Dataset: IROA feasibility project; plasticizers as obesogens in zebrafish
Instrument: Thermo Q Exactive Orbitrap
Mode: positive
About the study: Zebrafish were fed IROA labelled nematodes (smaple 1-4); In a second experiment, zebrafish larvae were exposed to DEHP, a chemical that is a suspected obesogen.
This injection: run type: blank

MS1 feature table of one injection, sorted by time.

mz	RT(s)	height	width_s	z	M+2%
97.051	4	1.2e5	1	-	-
84.056	4	1.2e5	1	-	-
86.035	4	1.2e5	1	-	-
236.111	4	1.2e5	1	-	-
120.015	4	8.8e4	1	-	-
86.006	4	1.0e5	1	-	-
283.911	4	4.9e4	1	-	-
165.114	4	1.2e5	1	-	-
330.915	4	9.6e4	1	-	-
209.945	4	9.3e4	1	-	-
104.512	4	1.3e5	1	-	-
119.516	4	1.3e5	1	-	-
125.107	4	1.2e5	1	-	-
88.004	4	1.2e5	1	-	-
117.102	4	1.1e5	2	-	-
156.101	4	9.8e4	2	-	-
119.089	4	9.1e4	8	-	-
277.859	4	5.9e4	1	-	-
83.536	4	1.4e5	1	-	-
133.927	4	1.4e5	1	-	-
79.996	4	1.3e5	1	-	-
160.964	4	1.3e5	2	-	-
208.039	4	8.4e4	3	-	-
228.007	4	8.2e4	1	-	-
70.991	4	7.7e4	1	-	-
92.006	4	7.5e4	1	-	-
171.006	4	6.9e4	1	-	-
118.028	4	6.8e4	1	-	-
96.972	4	6.7e4	1	-	-
190.979	4	5.7e4	1	-	-
85.076	4	1.2e5	1	-	-
117.959	4	7.9e4	3	-	-
86.060	4	6.4e4	29	-	-
129.066	5	7.8e4	12	-	-
116.524	5	7.7e4	2	-	-
105.016	5	5.5e4	1	-	-
115.024	5	5.2e4	1	-	-
156.966	5	1.4e5	11	-	-
128.971	5	1.2e5	3	-	-
169.998	5	1.1e5	4	-	-
226.974	5	1.1e5	2	-	-
128.950	5	1.0e5	12	-	-
75.055	5	8.4e4	5	-	-
125.529	5	7.4e4	2	-	-
184.485	5	4.3e4	4	-	-
81.045	5	4.1e4	2	-	-
117.934	5	3.8e4	12	-	-
249.969	5	3.1e4	2	-	-
151.479	5	2.5e4	2	-	-
170.469	5	2.4e4	1	-	-
202.950	5	2.1e4	4	-	-
236.957	5	1.6e4	2	-	-
223.987	5	1.2e5	8	1	-
162.002	5	5.9e4	9	-	-
190.993	5	5.2e4	10	-	-
178.990	5	4.3e4	2	-	-
170.487	5	3.3e4	2	-	-
260.923	5	3.0e4	6	-	-
94.546	5	2.2e4	3	-	-
165.982	5	5.4e4	8	-	-
218.984	5	4.7e4	6	-	-
196.994	5	2.1e4	3	-	-
88.058	5	1.7e4	6	-	-
104.045	6	4.2e4	405	-	-
266.938	6	2.5e4	3	-	-
199.029	6	2.4e4	4	-	-
179.493	6	2.1e4	5	-	-
122.060	6	1.8e4	18	-	-
93.021	6	7.1e4	7	-	-
94.016	6	3.3e4	4	-	-
127.050	6	2.9e4	16	-	-
95.018	6	2.5e4	6	-	-
130.509	6	1.7e4	3	-	-
193.974	6	1.6e4	6	-	-
115.050	7	1.1e5	11	-	-
84.044	7	7.4e4	19	-	-
255.943	7	2.8e4	10	-	-
186.019	7	2.3e4	14	-	-
126.055	7	2.2e4	23	-	-
225.911	7	2.0e4	8	-	-
142.061	7	1.6e4	19	-	-
114.073	7	6.1e4	12	-	-
141.066	7	2.4e4	9	-	-
80.050	7	3.9e4	14	-	-
79.519	7	3.8e4	3	-	-
189.959	7	2.2e4	8	-	-
101.034	7	1.0e5	20	-	-
79.006	7	4.3e4	9	-	-
172.977	8	8.9e4	15	-	-
80.026	8	3.0e4	9	-	-
96.056	8	1.9e4	24	-	-
243.921	8	1.8e4	10	-	-
76.039	8	6.6e4	49	-	-
91.542	8	3.1e4	9	-	-
217.997	8	3.0e4	9	-	-
95.060	8	2.0e4	18	-	-
85.040	9	3.6e4	16	-	-
161.050	9	1.8e4	9	-	-
121.065	9	1.6e4	17	-	-
89.047	9	2.5e4	16	-	-
227.983	9	2.2e4	6	-	-
105.045	9	1.7e4	12	-	-
185.023	9	1.2e5	17	-	-
161.969	9	1.1e5	34	-	-
113.060	9	5.9e4	33	-	-
97.040	9	3.7e4	13	-	-
107.049	9	3.6e4	38	-	-
162.956	9	3.0e4	10	-	-
91.058	9	2.1e4	19	-	-
149.940	9	2.0e4	32	-	-
101.059	10	1.3e5	23	-	-
87.044	10	1.3e5	18	-	-
173.030	10	2.7e4	11	-	-
85.051	10	2.6e4	18	-	-
273.954	10	1.8e4	25	-	-
71.049	10	1.8e4	12	-	-
91.050	10	1.7e4	13	-	-
163.045	10	1.9e4	11	-	-
181.008	10	2.3e4	11	-	-
136.027	10	1.8e4	15	-	-
113.034	11	6.6e4	30	-	-
114.055	11	6.4e4	72	-	-
117.055	11	4.2e4	22	-	-
122.037	11	2.1e4	14	-	-
98.060	11	1.9e4	22	-	-
96.002	11	9.1e4	16	-	-
190.003	11	6.4e4	22	-	-
99.080	11	4.0e4	24	-	-
175.988	11	2.4e4	9	-	-
77.070	11	2.1e4	13	-	-
108.044	11	2.0e4	15	-	-
144.065	11	1.9e4	43	-	-
85.028	11	4.4e4	72	-	-
128.046	11	2.7e4	34	-	-
163.965	11	4.6e4	71	-	-
75.031	11	2.1e4	31	-	-
204.966	12	3.6e4	21	-	-
97.065	12	2.1e4	24	-	-
111.044	12	2.0e4	28	-	-
202.996	12	1.8e4	12	-	-
88.039	12	1.4e5	22	-	-
174.976	12	2.7e4	25	-	-
113.096	12	2.4e4	23	-	-
107.950	12	2.3e4	32	-	-
125.060	12	1.8e4	44	-	-
102.055	13	9.7e4	57	-	-
203.034	13	3.6e4	24	-	-
148.039	13	7.1e4	69	-	-
129.091	14	6.0e4	31	-	-
177.135	14	3.5e4	55	-	-
112.039	14	3.1e4	33	-	-
102.021	14	4.2e4	15	-	-
113.529	14	2.4e4	12	-	-
83.049	14	1.7e4	21	-	-
100.039	14	1.3e5	334	-	-
143.106	14	3.9e4	28	-	-
131.045	14	2.2e4	135	-	-
142.958	14	2.2e4	2	-	-
89.060	15	3.8e4	19	-	-
127.076	15	3.2e4	30	-	-
85.065	15	3.1e4	16	-	-
149.036	15	1.8e4	27	-	-
122.012	15	2.0e4	21	-	-
177.980	15	5.5e4	28	-	-
102.535	15	4.2e4	2	-	-
99.044	15	5.2e4	66	-	-
129.055	15	2.6e4	20	-	-
103.039	16	3.6e4	51	-	-
115.039	16	3.1e4	30	-	-
143.070	16	1.9e4	37	-	-
125.096	16	1.7e4	37	-	-
75.044	16	1.9e4	26	-	-
108.536	17	1.1e5	25	-	-
111.080	17	2.4e4	34	-	-
102.535	17	4.1e4	8	-	-
193.988	18	1.0e5	99	-	-
127.967	18	7.1e4	30	-	-
129.963	18	4.3e4	28	-	-
120.055	18	3.1e4	77	-	-
127.112	18	2.0e4	30	-	-
103.075	19	2.7e4	36	-	-
115.058	19	1.7e4	34	-	-
120.077	19	8.0e4	29	-	-
118.050	19	5.1e4	94	-	-
88.050	19	1.6e4	17	-	-
104.034	19	4.7e4	113	-	-
74.024	19	1.8e4	26	-	-
104.053	20	2.7e4	322	-	-
116.034	20	1.8e4	38	-	-
127.039	21	1.6e4	64	-	-
157.992	22	3.5e4	24	-	-
107.033	25	2.7e4	30	-	-
102.535	25	3.5e4	5	-	-
95.001	26	2.5e4	34	-	-
170.973	27	4.1e4	95	-	-
99.504	29	2.2e4	8	-	-
158.972	29	2.1e4	2	-	-
129.055	30	2.2e4	9	-	-
128.006	31	1.7e4	19	-	-
99.559	32	2.0e4	23	-	-
179.990	33	2.1e4	4	-	-
225.996	33	1.7e4	3	-	-
198.001	33	9.8e4	3	-	-
174.984	33	8.7e4	3	-	-
161.050	33	8.2e4	3	-	-
138.034	33	7.3e4	3	1	-
166.029	33	6.0e4	3	-	-
199.029	33	4.6e4	3	-	-
201.992	33	3.8e4	3	-	-
171.034	33	3.8e4	3	-	-
119.039	33	2.7e4	3	-	-
147.035	33	2.0e4	3	-	-
173.997	33	2.0e4	3	-	-
134.986	34	1.4e5	3	-	-
152.997	34	9.8e4	3	-	-
78.997	34	7.4e4	3	-	-
172.018	34	6.4e4	3	-	-
106.008	34	5.9e4	3	-	-
144.023	34	4.3e4	3	-	-
116.976	34	4.1e4	3	-	-
134.003	34	4.0e4	3	-	-
124.019	34	3.1e4	3	-	-
149.013	34	2.5e4	3	-	-
162.034	34	2.3e4	3	-	-
208.954	34	2.0e4	3	-	-
121.007	34	1.7e4	3	-	-
184.969	34	5.6e4	3	-	-
121.072	34	4.2e4	31	-	-
207.985	34	3.8e4	3	-	-
88.981	34	2.6e4	3	-	-
204.028	34	2.4e4	6	-	-
139.018	34	2.1e4	6	-	-
247.943	34	1.8e4	3	-	-
103.050	34	8.3e4	625	-	-
231.970	34	3.1e4	3	-	-
103.061	34	1.7e4	4	-	-
91.524	35	6.4e4	6	-	-
169.976	35	6.2e4	22	-	-
129.020	35	6.0e4	5	-	-
97.534	35	5.2e4	5	-	-
90.503	35	5.2e4	2	-	-
169.960	35	4.1e4	3	-	-
158.972	35	3.7e4	4	-	-
181.987	35	3.0e4	3	-	-
99.506	35	2.5e4	21	-	-
93.024	35	1.8e4	3	-	-
101.528	35	1.3e5	532	-	-
151.950	35	1.1e5	3	-	-
190.979	35	1.1e5	3	-	-
126.998	35	7.4e4	3	-	-
192.976	35	6.4e4	3	-	-
163.045	35	4.4e4	3	-	-
194.975	35	4.0e4	3	-	-
199.997	35	3.7e4	3	-	-
232.928	35	3.6e4	5	-	-
171.959	35	3.5e4	3	-	-
107.476	35	2.9e4	3	-	-
140.029	35	2.7e4	3	-	-
112.006	35	2.4e4	4	-	-
164.029	35	2.3e4	2	-	-
210.950	35	2.3e4	2	-	-
111.009	35	2.0e4	3	-	-
169.045	35	1.9e4	20	-	-
251.928	35	1.8e4	5	-	-
142.977	35	1.7e4	2	-	-
99.003	35	1.3e5	3	-	-
104.008	35	8.4e4	3	-	-
167.963	35	7.8e4	3	-	-
177.957	35	7.5e4	8	-	-
119.001	35	7.3e4	7	-	-
130.016	35	6.9e4	4	-	-
90.020	35	6.8e4	354	-	-
173.030	35	6.7e4	3	-	-
81.014	35	6.2e4	5	-	-
153.948	35	6.0e4	3	-	-
176.980	35	4.7e4	3	-	-
139.497	35	4.6e4	3	-	-
82.022	35	3.6e4	3	-	-
233.966	35	3.6e4	3	-	-
214.916	35	3.5e4	4	-	-
127.489	35	3.1e4	3	-	-
182.902	35	2.7e4	3	-	-
181.100	35	2.0e4	2	-	-
130.492	35	2.0e4	3	-	-
80.992	35	1.8e4	2	-	-
126.489	35	1.8e4	3	-	-
126.989	36	1.1e5	5	-	-
90.548	36	5.4e4	3	-	-
109.979	36	4.4e4	2	-	-
70.514	36	3.2e4	4	-	-
142.989	36	2.6e4	4	-	-
99.556	36	2.6e4	128	-	-
98.471	36	2.6e4	3	-	-
136.995	36	2.4e4	4	-	-
114.497	36	2.0e4	4	-	-
125.978	36	1.9e4	4	-	-
105.531	36	1.9e4	5	-	-
195.968	36	9.9e4	419	-	-
118.984	36	9.5e4	3	-	-
144.992	36	8.3e4	24	-	-
211.002	36	5.7e4	34	-	-
88.521	36	5.2e4	5	-	-
147.989	36	4.3e4	11	-	-
94.521	36	2.6e4	5	-	-
215.981	36	1.9e4	9	-	-
118.484	36	1.7e4	3	-	-
96.526	36	2.6e4	6	-	-
79.516	36	2.2e4	5	-	-
151.994	36	2.2e4	4	-	-
72.009	36	2.1e4	5	-	-
80.016	36	1.9e4	4	-	-
79.520	36	1.0e5	10	-	-
102.535	36	6.5e4	6	-	-
104.523	36	3.7e4	2	-	-
93.015	36	2.5e4	5	-	-
104.030	36	2.2e4	4	-	-
91.528	36	1.7e4	6	-	-
113.529	36	1.6e4	3	-	-
90.550	37	3.5e4	2	-	-
157.993	37	2.7e4	28	-	-
124.015	38	3.0e4	6	-	-
133.097	38	2.1e4	3	-	-
220.934	38	1.2e5	2	-	-
288.921	38	8.0e4	2	-	-
170.957	38	8.0e4	3	-	-
142.948	38	5.2e4	3	-	-
96.042	38	3.6e4	3	-	-
216.922	38	3.3e4	2	-	-
294.939	38	2.9e4	1	-	-
122.924	38	2.9e4	360	-	-
356.909	38	2.9e4	2	-	-
156.948	38	2.8e4	2	-	-
164.930	38	2.6e4	2	-	-
236.907	38	2.5e4	2	-	-
193.131	38	2.2e4	3	-	-
304.893	38	1.9e4	2	-	-
121.037	38	1.9e4	3	-	-
413.264	38	1.7e4	14	-	-
120.966	39	6.9e4	3	-	-
124.037	39	5.5e4	4	-	-
80.948	39	3.9e4	2	-	-
242.925	39	3.7e4	3	-	-
106.950	39	3.7e4	2	-	-
362.925	39	2.9e4	1	-	-
134.966	39	2.8e4	2	-	-
193.974	39	2.0e4	3	-	-
174.938	39	1.7e4	3	-	-
430.911	39	1.7e4	1	-	-
102.535	41	3.8e4	4	-	-
106.050	41	3.8e4	3	-	-
174.984	41	2.8e4	3	-	-
99.513	41	2.3e4	4	-	-
174.972	41	1.1e5	2	-	-
197.988	41	5.6e4	2	-	-
236.938	41	4.5e4	3	-	-
176.981	41	4.0e4	3	-	-
199.997	41	3.7e4	3	-	-
198.001	41	3.2e4	3	-	-
184.969	41	2.6e4	2	-	-
207.985	41	1.8e4	3	-	-
217.959	42	8.6e4	3	-	-
254.949	42	4.1e4	3	-	-
194.943	42	3.9e4	3	-	-
208.943	42	2.7e4	2	-	-
103.061	42	1.8e4	3	-	-
103.061	43	1.8e4	1	-	-
142.959	43	1.9e4	3	-	-
82.022	44	2.1e4	10	-	-
129.055	44	2.0e4	8	-	-
120.077	44	7.8e4	55	-	-
104.528	46	4.0e4	3	-	-
93.055	46	2.1e4	3	-	-
115.036	46	5.3e4	2	-	-
177.007	46	3.1e4	2	-	-
95.523	46	2.4e4	3	-	-
164.128	47	2.7e4	2	-	-
82.537	48	1.2e5	19	-	-
129.053	48	1.8e4	5	-	-
158.972	48	1.9e4	24	-	-
102.535	49	5.7e4	9	-	-
104.523	49	3.0e4	2	-	-
93.015	49	2.0e4	4	-	-
82.022	52	1.6e4	3	-	-
82.022	53	2.2e4	2	-	-
97.040	55	1.6e4	42	-	-
102.535	55	3.7e4	2	-	-
155.054	56	3.3e4	2	-	-
127.072	57	3.3e4	2	-	-
140.043	58	1.8e4	3	-	-
115.039	62	2.5e4	110	-	-
95.031	63	1.7e4	29	-	-
103.061	63	1.6e4	12	-	-
102.535	63	3.6e4	8	-	-
106.539	65	3.5e4	39	-	-
102.535	65	2.9e4	1	-	-
142.958	66	2.2e4	6	-	-
158.972	67	2.1e4	14	-	-
82.537	67	1.0e5	4	-	-
102.535	69	3.4e4	5	-	-
99.506	69	2.6e4	277	-	-
